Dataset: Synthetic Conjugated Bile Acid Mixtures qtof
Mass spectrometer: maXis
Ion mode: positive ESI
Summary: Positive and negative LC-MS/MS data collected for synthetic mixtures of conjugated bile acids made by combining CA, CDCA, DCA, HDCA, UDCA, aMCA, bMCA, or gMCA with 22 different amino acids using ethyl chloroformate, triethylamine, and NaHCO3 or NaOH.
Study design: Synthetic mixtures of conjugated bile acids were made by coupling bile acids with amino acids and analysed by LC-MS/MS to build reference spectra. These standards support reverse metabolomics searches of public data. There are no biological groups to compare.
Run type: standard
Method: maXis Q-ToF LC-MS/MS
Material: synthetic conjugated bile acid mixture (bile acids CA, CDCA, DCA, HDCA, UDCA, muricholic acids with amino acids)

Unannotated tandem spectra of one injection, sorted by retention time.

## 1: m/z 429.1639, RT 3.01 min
136.0515 71%
164.0840 30%
181.0741 19%
182.0948 100%
192.0799 9%
210.1253 26%
226.0882 10%
232.0588 15%
254.1164 50%
255.1221 11%

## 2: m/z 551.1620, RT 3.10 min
175.1205 4%
181.0978 19%
224.0312 5%
252.0284 31%
253.0294 7%
298.0700 58%
299.0715 11%
299.1228 100%
300.1269 11%
549.3698 10%

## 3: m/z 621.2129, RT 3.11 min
275.0636 11%
294.1087 25%
321.1046 11%
322.1038 100%
323.1074 20%
393.9754 14%
475.9954 11%
477.9919 17%
540.0067 52%
558.0189 19%

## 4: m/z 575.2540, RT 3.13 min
142.0867 1%
181.0969 14%
182.0973 3%
253.0826 3%
254.1171 1%
299.1238 100%
300.1258 19%
301.1288 2%

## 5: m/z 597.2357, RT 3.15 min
181.0970 14%
231.0752 7%
232.0579 3%
275.0651 42%
276.0664 5%
299.1248 100%
300.1257 10%
321.1061 56%
322.1065 15%
323.1067 5%

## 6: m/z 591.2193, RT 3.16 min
243.0706 37%
275.0639 70%
287.0603 59%
294.1077 46%
299.1239 43%
305.0688 100%
321.1063 85%
322.1024 62%
333.0987 47%
499.1364 35%

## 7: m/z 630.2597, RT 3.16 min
181.0979 17%
294.1065 14%
299.1247 100%
300.1248 21%
321.1017 3%
322.1058 21%
323.1050 5%
325.0106 4%
354.1293 92%
355.1345 12%

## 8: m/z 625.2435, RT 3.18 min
294.1087 4%
354.1306 5%
393.9727 5%
413.9761 3%
475.9948 4%
477.9916 7%
540.0059 16%
558.0195 7%
622.0292 100%
623.0330 21%

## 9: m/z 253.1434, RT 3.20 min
86.0202 12%
91.0518 8%
96.0091 6%
119.0512 12%
121.0647 7%
129.0747 6%
133.0373 6%
136.0742 9%
153.0179 7%
253.1446 100%

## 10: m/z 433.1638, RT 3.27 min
113.0202 4%
144.1023 7%
210.0766 8%
212.0923 66%
213.0967 11%
234.0479 3%
244.0638 100%
245.0664 11%
246.0659 7%
264.0780 10%

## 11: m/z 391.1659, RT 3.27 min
120.0780 19%
132.0821 13%
142.0891 12%
144.1021 12%
185.0745 37%
187.1295 16%
203.0869 12%
231.1156 100%
232.1197 23%
292.0760 15%

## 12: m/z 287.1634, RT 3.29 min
98.0588 3%
98.0964 13%
99.0949 3%
114.0519 4%
131.0012 2%
141.0703 3%
142.0875 100%
143.0883 4%
167.1188 12%
195.1139 8%

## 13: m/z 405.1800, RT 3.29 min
84.0439 12%
130.0528 14%
132.0780 10%
142.0697 9%
159.0932 27%
185.0739 44%
186.0735 16%
216.0310 16%
231.1144 100%
232.1184 9%

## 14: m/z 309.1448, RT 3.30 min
133.1015 8%
148.1157 8%
171.0265 8%
209.0967 9%
209.9586 13%
210.0760 100%
211.0273 8%
211.0789 27%
282.0817 11%
309.1405 83%

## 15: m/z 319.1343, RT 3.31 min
98.0966 19%
110.0717 15%
114.0540 12%
135.0047 4%
142.0870 100%
143.0921 7%
147.1197 7%
159.1160 8%
197.0974 9%
224.1642 5%

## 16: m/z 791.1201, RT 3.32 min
192.0354 2%
214.0185 2%
216.0323 5%
248.0059 2%
289.0313 14%
290.0327 2%
407.0570 100%
408.0594 18%
409.0546 10%
410.1883 2%

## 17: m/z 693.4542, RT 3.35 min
195.1164 7%
279.0930 5%
289.0327 12%
313.1390 25%
407.0597 34%
408.0615 12%
416.9723 9%
445.0017 5%
548.3917 6%
693.4503 100%

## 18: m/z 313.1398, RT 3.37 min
114.0547 3%
149.0973 3%
167.0706 3%
173.0646 3%
195.1124 100%
196.1166 17%
197.0208 3%
267.0971 7%
268.1147 3%
313.1383 55%

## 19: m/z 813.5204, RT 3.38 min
115.0868 14%
469.3447 9%
470.3442 3%
487.3534 17%
488.3582 5%
505.3644 11%
506.3676 4%
523.3752 100%
524.3786 33%
525.3809 6%

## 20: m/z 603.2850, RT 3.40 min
195.1130 18%
196.1156 2%
267.0979 2%
313.1398 100%
314.1427 15%
315.1451 2%

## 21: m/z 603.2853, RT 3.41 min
195.1129 20%
196.1158 3%
267.0982 2%
313.1399 100%
314.1432 17%
315.1456 2%

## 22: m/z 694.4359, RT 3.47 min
175.1214 5%
255.1214 3%
259.1535 3%
283.0876 3%
287.1384 4%
420.6764 3%
476.3289 3%
565.3987 9%
566.3970 3%
694.4363 100%

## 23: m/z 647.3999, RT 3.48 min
110.0709 100%
464.3232 28%
500.3472 40%
501.3563 30%
528.3378 76%
603.3407 41%
609.3602 91%
610.3598 38%
629.3945 44%
647.3998 92%

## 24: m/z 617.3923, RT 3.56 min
110.0710 71%
413.9813 13%
455.9919 13%
475.9927 18%
477.9921 34%
500.3451 25%
528.3452 29%
529.3457 15%
540.0068 100%
617.3906 66%

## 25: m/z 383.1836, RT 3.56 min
110.0695 20%
135.0458 59%
151.0639 20%
152.0720 100%
158.1183 17%
178.0523 32%
180.1051 35%
208.0963 14%
224.0952 82%
239.1042 20%

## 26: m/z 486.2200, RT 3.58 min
136.0506 48%
138.1039 35%
142.0879 50%
164.0461 23%
164.0829 31%
182.0944 87%
208.0743 36%
254.1153 100%
299.1367 22%
322.1199 34%

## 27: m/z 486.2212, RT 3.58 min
136.0523 42%
138.1024 30%
142.0874 41%
154.0606 16%
164.0487 17%
164.0846 27%
182.0940 83%
210.1298 23%
254.1167 100%
255.1180 12%

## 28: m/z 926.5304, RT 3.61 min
84.0781 3%
412.1424 2%
434.1169 4%
483.3590 4%
501.3690 32%
502.3736 11%
519.3818 11%
537.3904 100%
538.3936 39%
539.3948 7%

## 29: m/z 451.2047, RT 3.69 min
91.0122 1%
158.1197 1%
174.0513 17%
202.0476 45%
203.0516 4%
220.0600 1%
248.0897 100%
249.0936 14%
250.0949 2%
266.1011 2%

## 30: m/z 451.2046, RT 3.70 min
87.9755 2%
91.0116 3%
174.0516 18%
175.0536 1%
202.0480 44%
203.0498 4%
243.0747 1%
248.0899 100%
249.0934 10%
250.0967 2%

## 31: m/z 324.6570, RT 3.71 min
84.9940 12%
102.0546 16%
158.1192 100%
164.0260 9%
210.0760 68%
232.0870 11%
242.0725 24%
260.0830 39%
278.0928 91%
296.1066 21%

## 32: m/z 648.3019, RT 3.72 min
242.0732 18%
248.0905 21%
260.0832 23%
278.0936 100%
279.1012 11%
296.1034 24%
345.1707 15%
417.1563 20%
445.1844 16%
463.1965 33%

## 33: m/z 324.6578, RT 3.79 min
86.0947 11%
102.0555 23%
158.1184 100%
232.0910 19%
242.0705 13%
252.1127 10%
260.0829 39%
278.0941 100%
279.0954 14%
296.1038 22%

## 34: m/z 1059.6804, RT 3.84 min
147.0778 10%
483.3229 13%
484.3133 8%
487.3174 20%
501.3337 100%
502.3371 31%
519.3441 26%
520.3454 8%
537.3546 50%
538.3558 15%

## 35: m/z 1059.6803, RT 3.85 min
147.0777 13%
337.2542 9%
483.3206 12%
487.3186 19%
501.3326 100%
502.3376 30%
519.3437 22%
523.3389 8%
537.3539 47%
538.3582 15%

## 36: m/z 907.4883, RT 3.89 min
159.0783 25%
337.2556 18%
469.3440 23%
495.3239 43%
513.3338 100%
514.3373 35%
530.3589 60%
531.3546 25%
566.3795 77%
567.3843 23%

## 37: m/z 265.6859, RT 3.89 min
109.1047 28%
113.0708 83%
145.1014 38%
147.1180 56%
157.1048 30%
159.0782 63%
159.1186 100%
161.1348 27%
197.1325 29%
199.1494 30%

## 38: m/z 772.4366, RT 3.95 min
106.0497 33%
231.1151 10%
319.2445 10%
337.2555 39%
338.2575 8%
355.2658 18%
442.2971 44%
443.2993 15%
460.3069 100%
461.3106 34%

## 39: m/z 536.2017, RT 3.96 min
130.0653 1%
181.0753 10%
210.0551 1%
231.1153 2%
260.0911 11%
261.0955 2%
271.0769 1%
299.1031 100%
300.1060 19%
301.1103 2%

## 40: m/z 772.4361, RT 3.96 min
106.0497 31%
231.1151 11%
319.2442 12%
337.2559 35%
338.2584 10%
355.2661 18%
442.2976 43%
443.2999 12%
460.3072 100%
461.3107 30%

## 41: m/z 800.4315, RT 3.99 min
134.0459 68%
231.1156 13%
319.2447 14%
337.2556 46%
338.2589 13%
355.2654 32%
470.2917 53%
471.2971 16%
488.3025 100%
489.3044 39%

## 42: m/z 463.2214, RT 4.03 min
130.0651 11%
142.0903 14%
159.0923 28%
160.1027 12%
170.0628 10%
185.0723 29%
187.1142 17%
231.1169 100%
232.1237 11%
233.1223 12%

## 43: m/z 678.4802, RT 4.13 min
112.0894 2%
175.1199 3%
271.1811 5%
337.2585 2%
547.3658 2%
547.4022 3%
565.3950 20%
566.4004 5%
567.4029 2%
678.4806 100%

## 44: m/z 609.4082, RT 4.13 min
155.0829 8%
158.0957 7%
175.1219 15%
219.1118 20%
219.1364 25%
337.2674 6%
509.3435 7%
547.3863 26%
554.3051 27%
607.4071 100%

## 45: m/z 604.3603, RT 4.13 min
156.0773 73%
182.0962 67%
219.1108 26%
219.1420 42%
228.0987 100%
337.2495 30%
529.3516 20%
547.3864 57%
601.3835 20%
604.3531 53%

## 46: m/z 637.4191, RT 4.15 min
115.0862 8%
229.1338 10%
230.1174 12%
247.1427 100%
248.1486 18%
337.2578 9%
513.3394 10%
547.3749 9%
635.4049 18%
637.4179 38%

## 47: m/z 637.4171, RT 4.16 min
112.0892 5%
114.1014 3%
184.1110 4%
229.1307 14%
247.1434 100%
248.1445 15%
469.3372 4%
547.3865 12%
548.3839 6%
637.4169 82%

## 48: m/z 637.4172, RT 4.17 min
114.1045 5%
130.0987 5%
187.1098 5%
188.0946 5%
229.1336 11%
247.1430 100%
248.1454 9%
547.3875 16%
548.3889 8%
637.4173 77%

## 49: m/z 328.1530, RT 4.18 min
83.0589 12%
110.0716 33%
136.0524 93%
137.0565 14%
138.1042 35%
164.0902 15%
182.0941 100%
183.0957 15%
210.0913 17%
254.1186 15%

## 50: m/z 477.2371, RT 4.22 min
84.0794 31%
129.1044 19%
130.0666 29%
159.0918 25%
170.0614 23%
185.0723 40%
231.1149 100%
232.1217 29%
337.2477 18%
337.2683 18%

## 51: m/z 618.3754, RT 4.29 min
110.0710 100%
156.0783 77%
475.9958 20%
477.9890 22%
510.3360 30%
528.3458 18%
540.0093 71%
558.0158 24%
582.3525 39%
618.3724 37%

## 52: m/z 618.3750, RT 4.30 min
110.0709 100%
156.0783 68%
228.1003 16%
393.9735 16%
510.3330 25%
528.3423 20%
540.0073 50%
558.0176 17%
582.3534 23%
618.3748 29%

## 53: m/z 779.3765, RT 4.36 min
254.0529 35%
326.0729 36%
337.2556 22%
343.0643 29%
343.1019 55%
389.1043 100%
390.1057 40%
442.3017 22%
725.3360 28%
743.3621 31%

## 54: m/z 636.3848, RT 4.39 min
111.0556 38%
201.0890 65%
211.0741 38%
228.0986 100%
247.1401 38%
337.2547 38%
355.2638 41%
547.3945 44%
582.3523 69%
583.3563 36%

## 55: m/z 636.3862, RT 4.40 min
111.0531 37%
200.1060 31%
201.0885 53%
210.0877 65%
211.0749 60%
228.1000 100%
246.1104 40%
319.2467 41%
337.2570 34%
582.3502 31%

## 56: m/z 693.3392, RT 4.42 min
182.0968 4%
214.0214 4%
303.0642 11%
303.1399 3%
413.2741 4%
501.2997 3%
534.2731 3%
674.4061 3%
691.3624 5%
693.3397 100%

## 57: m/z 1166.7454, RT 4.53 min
495.3252 9%
513.3327 18%
541.3648 16%
542.3657 6%
559.3746 100%
560.3771 30%
577.3839 20%
594.3381 6%
595.3956 63%
596.3998 22%

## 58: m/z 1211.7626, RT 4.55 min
559.3770 1%
582.3560 1%
617.3775 100%
618.3776 67%
619.3807 21%
620.3848 4%
639.3629 2%

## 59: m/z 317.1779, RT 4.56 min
158.1180 38%
197.0266 94%
215.0384 85%
233.0499 100%
243.0681 56%
245.1484 40%
254.1530 40%
261.0785 46%
263.1566 83%
308.6706 36%

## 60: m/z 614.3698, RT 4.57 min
110.0706 5%
182.0949 38%
227.1039 9%
228.1007 100%
495.3230 5%
582.3545 56%
583.3553 10%
600.3654 44%
601.3700 5%
612.3608 20%
